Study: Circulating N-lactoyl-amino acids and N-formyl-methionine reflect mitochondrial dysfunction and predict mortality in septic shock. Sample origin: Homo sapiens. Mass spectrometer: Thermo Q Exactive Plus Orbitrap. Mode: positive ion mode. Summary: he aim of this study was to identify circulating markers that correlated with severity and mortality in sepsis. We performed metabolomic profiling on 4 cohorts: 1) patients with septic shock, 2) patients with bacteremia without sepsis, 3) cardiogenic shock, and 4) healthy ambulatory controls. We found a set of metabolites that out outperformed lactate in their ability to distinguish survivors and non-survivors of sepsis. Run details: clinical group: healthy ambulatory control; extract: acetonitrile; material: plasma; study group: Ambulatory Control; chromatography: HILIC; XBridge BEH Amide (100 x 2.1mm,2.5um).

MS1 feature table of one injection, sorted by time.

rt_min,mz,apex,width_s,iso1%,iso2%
6.91,192.050,6.4e4,93,-,-
6.91,478.992,6.2e4,17,-,-
6.91,711.063,5.7e4,13,-,-
6.91,484.116,5.0e4,7,-,-
6.91,217.130,4.5e4,5,-,-
6.91,350.015,4.4e4,13,-,-
6.91,223.045,4.3e4,65,-,-
6.91,733.044,4.0e4,11,-,-
6.91,81.053,3.3e4,40,-,-
6.91,170.081,3.2e4,46,-,-
6.93,257.074,2.4e5,18,12,-
6.93,205.118,1.1e5,37,-,-
6.93,129.102,9.1e4,15,-,-
6.93,660.082,3.1e4,7,-,-
6.95,271.090,5.5e4,12,-,-
6.95,76.039,4.3e4,46,-,-
6.95,229.051,2.9e4,31,-,-
6.97,331.147,3.6e5,10,14,-
6.97,367.991,2.5e5,32,-,-
6.97,347.122,1.5e5,10,-,-
6.97,300.167,1.3e5,7,-,-
6.97,178.090,1.3e5,53,-,-
6.97,353.141,1.2e5,10,-,-
6.97,317.132,8.2e4,6,-,-
6.97,323.153,8.0e4,5,-,-
6.97,227.064,6.6e4,39,-,-
6.97,156.070,6.3e4,9,-,-
6.97,501.199,5.7e4,46,-,-
6.97,527.159,5.6e4,6,-,-
6.97,263.038,5.2e4,37,-,-
6.97,135.096,5.0e4,39,-,-
6.97,290.269,4.8e4,258,-,-
6.97,522.203,4.8e4,7,-,-
6.97,572.236,4.4e4,37,-,-
6.97,259.061,4.0e4,40,-,-
6.97,695.098,3.5e4,6,-,-
6.97,435.028,3.2e4,16,-,-
6.99,359.043,3.6e5,33,-,-
6.99,114.066,3.1e5,70,-,-
6.99,99.055,2.1e5,108,-,-
6.99,381.026,1.7e5,28,-,-
6.99,198.085,1.2e5,27,-,-
6.99,132.077,1.1e5,51,-,-
6.99,157.074,1.0e5,38,-,-
6.99,281.049,9.9e4,63,-,-
6.99,403.008,7.8e4,26,-,-
6.99,332.193,7.6e4,6,-,-
6.99,98.071,7.5e4,318,-,-
6.99,320.035,7.4e4,12,-,-
6.99,336.009,7.3e4,14,-,-
6.99,263.056,7.2e4,63,-,-
6.99,289.072,6.5e4,50,-,-
6.99,368.002,6.3e4,35,-,-
6.99,239.139,6.1e4,6,-,-
6.99,156.084,6.0e4,38,-,-
6.99,194.103,5.3e4,274,-,-
6.99,324.149,5.1e4,39,-,-
6.99,436.983,4.9e4,15,-,-
6.99,377.146,4.7e4,15,-,-
6.99,412.964,4.6e4,35,-,-
6.99,393.119,4.2e4,15,-,-
6.99,93.045,3.9e4,38,-,-
6.99,494.967,3.9e4,28,-,-
6.99,262.081,3.4e4,20,-,-
6.99,260.074,3.3e4,24,-,-
6.99,457.161,3.2e4,61,-,-
6.99,682.064,3.1e4,20,-,-
6.99,338.147,3.0e4,12,-,-
6.99,394.977,2.7e4,23,-,-
7.01,359.124,1.9e5,66,16,-
7.01,168.946,1.5e5,66,-,-
7.01,214.059,6.7e4,25,-,-
7.01,261.077,6.5e4,30,-,-
7.01,194.033,6.0e4,31,-,-
7.01,330.098,5.2e4,28,-,-
7.01,255.047,3.3e4,13,-,-
7.01,471.976,3.0e4,48,-,-
7.01,305.045,2.9e4,62,-,-
7.01,528.198,2.8e4,41,-,-
7.03,247.140,1.9e5,7,-,-
7.03,199.069,1.1e5,32,-,-
7.03,219.134,7.0e4,9,-,-
7.03,255.134,5.2e4,5,-,-
7.03,273.145,4.0e4,7,-,-
7.05,291.155,3.8e5,9,12,-
7.05,297.175,2.7e5,6,-,-
7.05,314.182,1.5e5,6,-,-
7.05,84.081,9.2e4,8,-,-
7.05,103.050,5.0e4,68,-,-
7.05,82.053,3.9e4,43,-,-
7.05,189.124,3.4e4,5,-,-
7.05,571.069,3.3e4,14,-,-
7.07,278.987,8.3e5,14,6,12
7.07,169.058,4.1e5,34,6,-
7.07,104.071,3.5e5,69,-,-
7.07,74.097,2.6e5,102,-,-
7.07,284.995,2.6e5,19,-,-
7.07,178.059,2.4e5,33,-,-
7.07,306.977,1.5e5,17,-,-
7.07,430.162,1.1e5,65,-,-
